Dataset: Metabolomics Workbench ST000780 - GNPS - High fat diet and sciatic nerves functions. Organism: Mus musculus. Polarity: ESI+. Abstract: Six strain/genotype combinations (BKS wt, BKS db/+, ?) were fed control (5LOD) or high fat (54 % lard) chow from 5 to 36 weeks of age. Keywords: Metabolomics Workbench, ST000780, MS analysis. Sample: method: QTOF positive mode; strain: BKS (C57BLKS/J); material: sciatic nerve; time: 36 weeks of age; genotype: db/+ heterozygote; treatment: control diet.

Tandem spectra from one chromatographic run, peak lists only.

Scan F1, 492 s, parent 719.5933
**top [above 50% of base peak]** 719.5837
**mid [4-15%]** 59.0625	184.0711	578.5269	604.5404	659.4812
**low [below 4%]** 314.2683	319.1915	319.2076	323.2142	375.2126	602.5723	602.5952	620.5533

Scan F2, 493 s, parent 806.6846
**top [above 50% of base peak]** 806.6796
**mid [4-15%]** 264.2676	626.6186	644.6292
**low [below 4%]** 184.0729	252.2676	278.2833	282.2762	387.2880	600.6060	618.6155	628.6354	748.6100	780.6614

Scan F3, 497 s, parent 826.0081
**top [above 50% of base peak]** 807.6872
**high [15-50%]** 645.6353
**mid [4-15%]** 262.2531	263.2560	264.2679	627.6235	644.6301	663.6412
**low [below 4%]** 265.2733	615.6238	629.6436

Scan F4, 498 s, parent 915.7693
**top [above 50% of base peak]** 810.6799	915.7559
**high [15-50%]** 630.6172	648.6243	816.6478	828.6892
**mid [4-15%]** 264.2693	618.6149
**low [below 4%]** 632.6304	666.6388

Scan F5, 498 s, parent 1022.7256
**top [above 50% of base peak]** 1022.7187
**high [15-50%]** 195.0361	810.6790
**mid [4-15%]** 630.6183	648.6291	828.6970
**low [below 4%]** 116.9684	184.0731	666.6358	827.7005

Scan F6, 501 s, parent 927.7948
**top [above 50% of base peak]** 869.6784
**high [15-50%]** 810.6772
**mid [4-15%]** 184.0738	630.6144	648.6279	828.6891	868.6743
**low [below 4%]** 264.2691	509.3691	867.6368

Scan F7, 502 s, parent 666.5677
**top [above 50% of base peak]** 342.3086	631.5545	648.6241	649.5630
**high [15-50%]** 264.2700	341.3060	343.3121	363.2910	364.2931	365.2944	630.6120
**mid [4-15%]** 290.2565	369.2978	561.4850

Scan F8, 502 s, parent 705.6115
**top [above 50% of base peak]** 407.3156	408.3163	600.5057
**high [15-50%]** 59.0637	406.3015	409.3313	410.3358	599.4933	688.5565
**mid [4-15%]** 184.0769	263.2449	405.3005	670.5478
**low [below 4%]** 564.5657

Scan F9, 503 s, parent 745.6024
**top [above 50% of base peak]** 745.5974
**high [15-50%]** 604.5338
**mid [4-15%]** 184.0722
**low [below 4%]** 59.0645	185.0771	339.2924	340.2927	345.2067	369.3015	370.3029	407.3084	603.5311	685.5057	727.5867

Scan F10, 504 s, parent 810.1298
**top [above 50% of base peak]** 264.2681	421.3701	792.6715	794.6799
**high [15-50%]** 390.2754	392.2916	614.6123	616.6399	630.6128	630.6359	632.6394	669.6128
**mid [4-15%]** 648.6249	751.5457

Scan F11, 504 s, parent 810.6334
**top [above 50% of base peak]** 421.3664	630.6141	792.6663
**high [15-50%]** 264.2681	390.2766	419.3535	648.6265	669.6139
**mid [4-15%]** 184.0730	392.2921	544.3781	612.6066	618.6149	632.6313

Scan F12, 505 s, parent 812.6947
**top [above 50% of base peak]** 632.6266	794.6767
**high [15-50%]** 264.2671	614.6168	650.6387	812.6886
**mid [4-15%]** 252.2681	282.2782	602.6198	616.6344	795.8676	796.5275	796.7460	796.9581

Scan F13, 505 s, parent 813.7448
**top [above 50% of base peak]** 633.6310	795.6808
**high [15-50%]** 264.2673	265.2707	615.6214	632.6293	651.6431
**mid [4-15%]** 184.0734	282.2787	603.6237	614.6206	617.6385	794.6817	797.5338

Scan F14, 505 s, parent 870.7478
**top [above 50% of base peak]** 870.7433
**high [15-50%]** 632.6338	794.6855
**mid [4-15%]** 59.0631	184.0737	264.2688	614.6199	812.6927
**low [below 4%]** 185.0759	650.6417	867.9489

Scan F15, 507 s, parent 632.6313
**top [above 50% of base peak]** 264.2690	632.6304
**mid [4-15%]** 252.2689	282.2795	614.6187
**low [below 4%]** 368.3870	579.5345	602.6169

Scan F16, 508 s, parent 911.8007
**top [above 50% of base peak]** 794.6791	812.6915
**high [15-50%]** 632.6287	911.7974
**mid [4-15%]** 264.2691	492.3695	493.3748	614.6194	650.6439
**low [below 4%]** 851.6403

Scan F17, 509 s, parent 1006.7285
**top [above 50% of base peak]** 195.0361	794.6825	812.6901
**high [15-50%]** 632.6290
**mid [4-15%]** 264.2685	614.6112
**low [below 4%]** 116.9673	393.2256	614.6295	650.6418	650.6729	812.5967

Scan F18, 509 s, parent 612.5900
**top [above 50% of base peak]** 339.2892	577.5137	612.5991
**high [15-50%]** 264.2656	264.2770	313.2736	594.5638
**mid [4-15%]** 311.3032	313.2876	313.3017	487.0712	579.5387

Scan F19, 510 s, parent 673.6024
**top [above 50% of base peak]** 389.3060	656.5667
**high [15-50%]** 311.2364	315.2652	341.3037	385.2762	386.2781	390.3069	638.5623	655.5553
**mid [4-15%]** 294.2291	297.2574	312.2455	388.2971

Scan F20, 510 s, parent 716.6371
**top [above 50% of base peak]** 681.5980
**high [15-50%]** 341.3034	415.3403	607.5646	716.6330
**mid [4-15%]** 267.2681	699.6004
**low [below 4%]** 339.2881

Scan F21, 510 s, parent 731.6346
**top [above 50% of base peak]** 184.0732	339.2895	340.2895	590.5548
**high [15-50%]** 392.2905	393.2931
**mid [4-15%]** 59.0628	294.3172	295.3213	308.3000	463.2993	713.5626
**low [below 4%]** 307.2993	341.2897

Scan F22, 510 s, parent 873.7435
**top [above 50% of base peak]** 694.6681	815.6973	856.7198
**high [15-50%]** 184.0734	676.6578
**mid [4-15%]** 688.6292
**low [below 4%]** 635.6535

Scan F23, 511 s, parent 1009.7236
**top [above 50% of base peak]** 815.6953
**high [15-50%]** 1009.7214
**mid [4-15%]** 184.0732

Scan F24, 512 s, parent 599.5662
**top [above 50% of base peak]** 564.5373	582.5550
**high [15-50%]** 313.2719	314.2739	581.5370
**mid [4-15%]** 339.2880	340.2898
**low [below 4%]** 311.2581	563.5286

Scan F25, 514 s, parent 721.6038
**top [above 50% of base peak]** 721.6011
**high [15-50%]** 606.5523
**mid [4-15%]** 59.0636	184.0757	321.2090	661.5053
**low [below 4%]** 341.2895	368.3842	579.5325	580.5376	604.5966	634.6633	661.5317	704.5286

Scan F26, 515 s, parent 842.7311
**top [above 50% of base peak]** 184.0743	824.6951
**high [15-50%]** 644.6334	662.6437
**mid [4-15%]** 185.0770	264.2686	632.6298	680.6717	839.9855	840.6862
**low [below 4%]** 646.6478	687.6277	818.6793	839.6917

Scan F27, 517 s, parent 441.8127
**top [above 50% of base peak]** 321.2099
**high [15-50%]** 379.2910
**mid [4-15%]** 124.9981	339.2187
**low [below 4%]** 86.0966	163.0157	293.1762	293.1932	322.2141

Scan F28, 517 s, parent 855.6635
**top [above 50% of base peak]** 714.6460	844.6766	855.6693
**high [15-50%]** 184.0728	807.5858
**mid [4-15%]** 683.5933	713.6385	845.6835	846.6876
**low [below 4%]** 661.6099

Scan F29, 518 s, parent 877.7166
**top [above 50% of base peak]** 819.6611
**high [15-50%]** 692.6508
**mid [4-15%]** 184.0748	504.3449	661.5986	683.5928	690.6425	691.6469	807.5905	866.6361	866.6610
**low [below 4%]** 736.6076	818.6592	834.6193

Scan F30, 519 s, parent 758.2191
**top [above 50% of base peak]** 758.2226
**mid [4-15%]** 184.0720	221.0847	281.0512	339.2916	341.0213	355.0698	367.3225	415.0363	429.0899	503.1064	601.5082	617.5958
**low [below 4%]** 326.9624
